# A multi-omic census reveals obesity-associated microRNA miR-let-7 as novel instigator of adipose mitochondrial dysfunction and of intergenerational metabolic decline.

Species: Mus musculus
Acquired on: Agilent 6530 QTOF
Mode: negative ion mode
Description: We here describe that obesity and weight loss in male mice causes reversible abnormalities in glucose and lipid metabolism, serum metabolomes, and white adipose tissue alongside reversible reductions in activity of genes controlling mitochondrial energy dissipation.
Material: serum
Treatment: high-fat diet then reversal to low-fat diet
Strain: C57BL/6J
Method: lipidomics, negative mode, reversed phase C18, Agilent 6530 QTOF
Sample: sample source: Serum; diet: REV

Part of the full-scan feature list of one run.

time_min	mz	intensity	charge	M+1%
0.30	520.909	1.7e4	-	-
0.30	792.858	1.4e4	-	-
0.30	656.883	1.3e4	-	-
0.30	384.934	1.2e4	-	-
0.30	1064.807	5.3e3	-	-
0.30	1648.991	4.9e3	-	-
0.40	1033.988	1.5e6	1	24
0.47	233.028	7.9e3	-	-
0.53	958.971	3.8e3	-	-
0.69	956.973	1.0e4	-	-
0.71	248.960	2.6e4	-	-
0.71	1036.994	7.3e3	-	-
0.72	955.970	4.9e4	-	-
0.72	957.968	1.8e4	-	-
0.72	226.977	1.5e4	-	-
0.75	1647.987	1.4e4	-	-
0.75	1340.986	3.9e3	-	-
0.77	895.560	4.9e3	1	47
0.77	499.171	3.5e3	1	22
0.78	851.534	1.1e4	1	45
0.78	293.177	1.1e4	1	21
0.78	321.207	7.8e3	1	26
0.78	365.232	7.1e3	1	24
0.78	827.490	6.1e3	1	42
0.78	587.377	5.7e3	-	-
0.78	631.404	5.4e3	1	34
0.78	225.149	5.2e3	-	-
0.78	501.298	4.1e3	-	-
0.78	409.258	4.1e3	1	33
0.79	157.122	5.4e3	1	15
0.79	239.163	5.4e3	1	21
0.79	215.033	4.3e3	-	-
0.80	783.464	9.3e3	1	46
0.80	271.227	6.6e3	1	21
0.81	807.509	1.8e4	1	47
0.81	325.183	1.4e4	1	23
0.81	156.992	5.7e3	-	-
0.81	561.151	4.6e3	1	26
0.81	293.048	3.6e3	-	-
0.82	584.323	7.9e3	1	40
0.82	572.321	5.4e3	1	42
0.82	625.163	4.1e3	1	30
0.82	277.178	4.0e3	-	-
0.82	763.482	2.3e4	1	46
0.82	241.180	1.9e4	1	19
0.82	526.313	6.2e3	1	41
0.82	233.152	4.3e3	-	-
0.83	739.438	9.8e3	1	45
0.84	962.024	3.6e3	-	-
0.86	963.005	3.7e3	-	-
0.87	719.456	2.3e4	1	45
0.87	1062.018	2.0e4	1	27
0.87	981.623	1.4e4	-	-
0.87	1079.976	1.1e4	1	38
0.87	695.411	1.0e4	1	41
0.87	978.978	6.7e3	-	-
0.87	1024.041	3.8e3	-	-
0.87	980.017	1.2e7	1	24
0.87	980.259	1.1e6	1	21
0.87	1033.988	3.2e5	1	22
0.87	955.972	1.8e5	1	19
0.87	983.012	1.1e5	1	15
0.87	805.985	7.8e4	1	17
0.87	966.000	5.9e4	1	24
0.87	1040.038	7.1e3	1	32
0.87	994.030	6.0e3	-	-
0.87	996.012	4.5e3	-	-
0.87	984.989	3.6e3	-	-
0.88	1010.026	1.5e4	1	27
0.90	253.141	3.8e3	-	-
0.91	675.428	2.0e4	1	44
0.91	171.138	1.1e4	1	13
0.91	576.328	9.1e3	1	34
0.91	600.331	5.5e3	-	-
0.92	195.137	3.4e3	-	-
0.92	552.329	5.3e4	1	29
0.92	651.385	9.7e3	1	40
0.92	634.333	5.2e3	1	35
0.92	174.001	3.6e3	-	-
0.93	143.991	7.7e3	-	-
0.93	225.001	4.9e3	-	-
0.94	387.025	8.9e3	-	-
0.94	607.358	6.9e3	-	-
0.94	253.031	3.8e3	-	-
0.94	61.988	3.5e3	-	-
0.95	463.011	5.9e3	1	16
0.96	194.988	2.1e4	1	6
0.96	339.199	9.7e3	1	30
0.96	269.089	3.8e3	-	-
0.96	631.398	1.7e4	1	39
0.96	201.036	9.7e3	-	-
0.97	179.055	4.9e3	-	-
0.97	540.326	4.8e3	1	37
0.97	216.934	4.3e3	-	-
0.98	742.351	3.8e3	-	-
0.99	89.024	8.7e3	-	-
0.99	529.328	6.3e3	1	40
0.99	505.263	3.9e3	1	38
1.00	297.242	7.9e3	1	24
1.01	171.027	3.8e4	-	-
1.01	379.245	4.4e3	1	26
1.01	127.000	1.1e4	1	7
1.02	218.932	3.6e3	-	-
1.03	221.154	4.4e3	-	-
1.04	587.364	2.0e4	1	34
1.04	736.335	5.4e3	1	45
1.05	586.360	4.9e3	-	-
1.06	578.345	4.6e5	1	31
1.06	476.276	2.6e4	1	28
1.06	660.348	2.0e4	1	35
1.06	1097.677	1.3e4	1	69
1.06	582.284	6.3e3	1	33
1.07	500.281	6.0e4	1	28
1.07	524.277	5.9e4	1	31
1.07	1121.677	1.1e4	1	63
1.07	1145.677	6.1e3	1	65
1.08	602.345	2.1e5	1	31
1.08	626.345	6.9e4	1	36
1.08	343.226	7.0e3	1	24
1.08	606.283	6.2e3	-	-
1.08	504.307	6.0e3	-	-
1.09	319.226	5.8e4	1	21
1.09	543.334	3.2e4	1	29
1.09	401.229	2.7e4	1	25
1.09	542.336	8.1e3	-	-
1.09	528.306	3.9e3	-	-
1.10	684.348	8.5e3	1	44
1.11	197.153	1.2e4	1	16
1.11	250.144	3.6e3	-	-
1.11	628.353	7.1e3	-	-
1.11	269.212	4.9e3	1	21
1.11	279.158	4.7e3	-	-
1.11	566.341	3.9e3	-	-
1.12	181.070	4.3e3	-	-
1.13	1287.015	4.9e3	1	31
1.14	445.198	1.9e4	1	27
1.14	156.997	5.8e3	-	-
1.14	485.285	5.5e3	1	37
1.15	499.307	4.9e4	-	-
1.16	498.310	1.2e4	-	-
1.16	1073.676	5.0e3	1	67
1.18	223.169	2.4e4	1	17
1.18	630.365	4.5e3	-	-
1.19	480.308	1.2e4	-	-
1.19	1131.680	6.2e3	1	66
1.19	530.304	5.5e3	-	-
1.20	554.346	9.2e5	1	31
1.20	1049.678	4.6e4	1	55
1.20	712.341	1.1e4	1	38
1.20	1545.011	6.7e3	1	85
1.20	608.318	5.7e3	-	-
1.20	234.975	3.9e3	1	15
1.21	636.348	3.4e4	1	33
1.21	614.365	4.0e3	1	43
1.21	455.281	4.5e4	1	26
1.21	584.350	3.7e3	1	36
1.21	502.293	3.7e3	-	-
1.21	232.975	3.5e3	-	-
1.21	540.328	3.5e3	-	-
1.21	531.338	3.4e3	-	-
1.22	454.284	1.3e4	-	-
1.23	1075.692	1.0e4	1	60
1.24	586.340	4.3e3	-	-
1.25	718.355	5.0e3	-	-
1.25	668.341	3.5e3	1	43
1.26	452.277	5.2e4	1	25
1.26	604.359	4.1e4	1	33
1.26	534.281	7.0e3	1	30
1.26	292.028	4.0e3	-	-
1.28	411.255	2.6e4	1	26
1.28	410.258	6.2e3	-	-
1.32	281.172	5.4e3	1	24
1.32	513.322	3.6e3	1	48
1.33	542.313	4.7e3	-	-
1.33	624.315	3.8e3	1	44
1.34	199.169	2.5e4	1	14
1.35	738.351	6.9e3	-	-
1.35	580.361	3.9e5	1	31
1.35	662.363	2.2e4	1	34
1.35	1101.708	1.0e4	1	63
1.35	744.367	6.0e3	1	35
1.35	506.323	5.5e3	1	30
1.36	299.257	3.9e3	-	-
1.38	557.352	3.9e3	-	-
1.39	237.185	1.8e4	1	17
1.39	319.189	4.4e3	-	-
1.39	469.295	3.9e3	1	35
1.40	489.276	1.4e4	1	31
1.40	498.287	4.4e3	-	-
1.40	271.227	5.2e3	1	24
1.43	478.292	1.5e4	1	26
1.45	143.022	3.5e3	-	-
1.46	540.365	4.8e3	1	31
1.48	568.356	1.0e4	1	31
1.53	473.281	1.3e4	1	32
1.54	225.185	3.1e4	1	17
1.55	307.188	5.7e3	1	21
1.55	387.273	4.2e3	-	-
1.57	606.375	6.3e3	1	37
1.62	100.933	5.2e3	-	-
1.64	249.184	8.2e3	1	24
1.64	158.974	9.8e3	-	-
1.65	489.276	1.4e4	1	32
1.66	248.960	6.3e3	-	-
1.74	341.268	4.7e3	-	-
1.80	355.227	4.1e3	1	28
1.85	740.366	7.2e3	1	38
1.86	636.348	3.5e3	1	43
1.87	582.377	3.8e5	1	30
1.87	1105.740	1.1e4	1	61
1.87	301.002	4.1e3	-	-
1.87	558.332	3.6e3	1	37
1.88	119.035	2.2e5	1	6
1.88	413.289	2.4e4	1	26
1.88	508.339	5.1e3	1	35
1.88	642.398	3.7e3	-	-
1.88	664.379	2.4e4	1	37
1.88	746.382	6.4e3	-	-
1.91	251.200	7.9e3	1	21
1.93	437.288	3.7e3	1	36
1.98	463.010	4.8e3	1	18
1.98	480.308	2.1e4	1	26
1.99	562.312	3.6e3	1	31
2.07	608.391	1.1e4	1	37
2.07	499.170	4.8e3	1	30
2.12	309.202	2.3e4	1	19
2.12	473.210	3.7e3	1	28
2.12	227.200	1.4e5	1	15
2.13	391.206	7.3e3	1	23
2.13	310.204	4.0e3	-	-
2.17	389.287	3.7e3	-	-
2.26	421.155	3.4e3	-	-
2.31	277.216	7.1e4	1	22
2.32	359.218	1.0e4	1	24
2.32	441.230	3.4e3	-	-
2.36	301.216	9.9e3	1	24
2.41	156.991	6.5e3	-	-
2.41	596.391	5.6e3	1	39
2.43	338.197	4.8e3	1	32
2.44	499.223	1.4e4	1	29
2.44	529.422	1.3e4	1	40
2.44	493.208	6.7e3	1	29
2.44	365.229	3.5e3	1	29
2.45	253.217	9.2e5	1	18
2.45	335.219	1.4e5	1	19
2.45	417.222	4.2e4	1	23
2.45	611.424	1.2e4	1	40
2.45	693.428	5.2e3	1	46
2.45	389.191	5.2e3	1	30
2.46	411.205	7.6e3	1	25
2.46	575.211	4.3e3	1	32
2.46	550.283	4.3e3	1	35
2.46	351.196	3.9e3	-	-
2.46	465.303	1.3e5	1	30
2.46	581.228	5.2e3	-	-
2.46	657.214	4.0e3	1	31
2.47	415.305	3.1e4	1	25
2.47	547.305	2.1e4	1	33
2.50	391.259	4.9e3	1	28
2.64	499.177	4.2e3	-	-
2.65	241.216	1.5e4	1	19
2.65	467.316	8.2e3	1	33
2.65	309.175	3.9e3	-	-
2.70	479.319	8.2e3	1	30
2.70	421.156	3.8e3	-	-
2.71	695.310	5.9e3	-	-
2.73	499.171	3.9e3	-	-
2.78	683.231	3.4e3	1	33
2.79	607.244	5.8e3	1	31
2.80	279.232	1.3e6	1	20
2.80	361.235	1.9e5	1	21
2.80	443.237	5.3e4	1	25
2.80	581.453	2.2e4	1	39
2.80	663.456	1.8e4	1	41
2.80	525.240	1.6e4	1	30
2.80	818.520	1.4e4	1	48
2.80	745.459	7.3e3	1	57
2.80	377.209	5.3e3	1	27
2.80	601.227	4.2e3	1	34
2.80	736.518	1.9e5	1	45
2.80	437.220	8.0e3	1	28
2.80	519.224	6.4e3	1	28
2.80	415.209	5.7e3	1	28
2.80	364.213	4.3e3	1	32
2.81	327.232	2.7e5	1	23
2.81	409.234	4.5e4	1	27
2.81	629.453	1.7e4	1	39
2.81	491.238	1.0e4	1	29
2.81	711.456	8.2e3	1	47
2.81	495.365	3.5e3	1	32
2.81	793.459	3.5e3	1	71
2.82	610.407	1.1e4	1	37
2.82	687.456	8.8e3	1	44
2.82	283.257	3.6e3	-	-
2.83	303.232	3.9e5	1	21
2.83	605.452	1.4e4	1	44
2.83	653.453	6.0e3	1	53
2.84	385.234	6.3e4	1	25
2.84	467.238	1.5e4	1	27
2.84	439.215	4.2e3	1	35
2.85	549.240	5.1e3	1	30
2.87	349.234	4.4e3	1	23
2.89	267.231	2.5e4	1	20
2.89	762.533	1.1e4	1	56
2.89	489.276	5.5e3	1	34
2.90	493.334	5.3e3	1	27
2.91	445.199	1.2e4	-	-
2.91	499.171	3.4e3	1	28
2.93	421.155	3.4e3	-	-
2.98	339.232	2.4e4	-	-
2.98	469.028	3.7e3	1	15
2.99	605.405	1.2e4	1	39
3.02	665.247	3.8e3	1	34
3.03	329.247	3.2e4	1	25
3.03	779.464	7.4e3	1	48
3.03	411.250	6.5e3	1	25
3.04	255.232	1.7e6	1	17
3.04	337.235	2.9e5	1	19
3.04	419.237	1.0e5	1	22
3.04	615.456	3.4e4	1	36
3.04	501.240	3.2e4	1	24
3.04	533.453	3.1e4	1	34
3.04	697.459	1.6e4	1	40
3.04	413.222	1.3e4	1	27
3.04	583.244	1.1e4	1	27
3.04	340.213	7.9e3	-	-
3.04	391.206	6.7e3	1	23
3.04	773.448	6.0e3	1	43
3.04	855.452	4.6e3	1	50
3.04	435.212	4.3e3	1	33
3.04	609.439	4.1e3	-	-
3.04	495.224	1.1e4	1	26
3.04	353.208	8.8e3	1	24
3.04	691.442	7.0e3	1	46
3.04	577.227	6.9e3	1	32
3.04	367.245	4.9e3	-	-
3.04	893.677	3.8e3	1	51
3.04	811.675	3.4e3	1	54
3.05	659.229	5.4e3	1	30
3.08	750.532	4.0e3	1	52
3.09	305.247	4.9e4	1	22
3.10	387.249	7.8e3	1	33
3.11	509.329	4.0e3	-	-
3.15	537.378	6.7e3	1	40
3.16	588.429	1.1e4	1	40
3.18	329.247	4.9e4	1	27
3.18	411.250	9.6e3	1	28
3.18	576.428	3.6e3	1	40
3.20	546.418	4.1e3	1	39
3.21	521.239	1.2e4	1	28
3.21	393.260	5.6e3	-	-
3.22	439.236	1.7e4	1	26
3.22	417.222	1.0e4	1	29
3.22	889.722	6.9e3	1	62
3.22	825.477	6.9e3	1	45
3.22	339.207	5.4e3	-	-
3.22	461.228	5.3e3	1	33
3.22	1053.729	4.2e3	1	75
3.22	1047.709	3.8e3	1	69
3.22	377.235	3.8e3	1	33
3.23	281.248	3.0e6	1	20
3.23	363.250	4.7e5	1	21
3.23	445.253	1.3e5	1	24
3.23	585.484	7.7e4	1	39
3.23	667.487	6.6e4	1	38
3.23	527.256	3.6e4	1	27
3.23	749.491	2.2e4	1	46
3.23	379.225	1.2e4	1	23
3.23	366.228	1.1e4	1	23
3.23	743.473	1.0e4	1	43
3.23	831.494	9.3e3	1	46
3.23	971.725	6.9e3	1	65
3.23	661.469	6.2e3	1	52
3.23	622.380	4.6e3	-	-
3.23	907.481	4.4e3	1	56
3.23	499.224	4.2e3	-	-
3.23	423.268	3.5e3	-	-
3.23	965.708	3.5e3	1	65
3.23	609.259	1.0e4	1	31
3.23	603.242	7.2e3	-	-
3.24	913.497	3.7e3	1	47
3.25	306.250	6.2e3	-	-
3.25	685.245	5.0e3	-	-
3.26	691.262	3.7e3	1	32
3.31	634.469	4.7e3	1	43
3.32	846.551	6.0e3	1	61
3.33	764.549	6.6e4	1	51
3.33	355.263	7.4e3	1	31
3.36	590.444	3.4e4	1	38
3.37	572.433	1.2e4	1	37
3.38	560.434	8.1e4	1	33
3.38	331.263	3.9e4	1	23
3.38	269.247	1.7e4	1	21
3.38	413.267	6.2e3	1	32
3.38	351.248	3.4e3	-	-
3.42	143.021	3.6e3	-	-
3.43	602.444	4.6e4	1	37
3.45	604.459	1.3e5	1	36
3.45	686.462	5.8e3	1	44
3.45	389.275	4.8e3	1	25
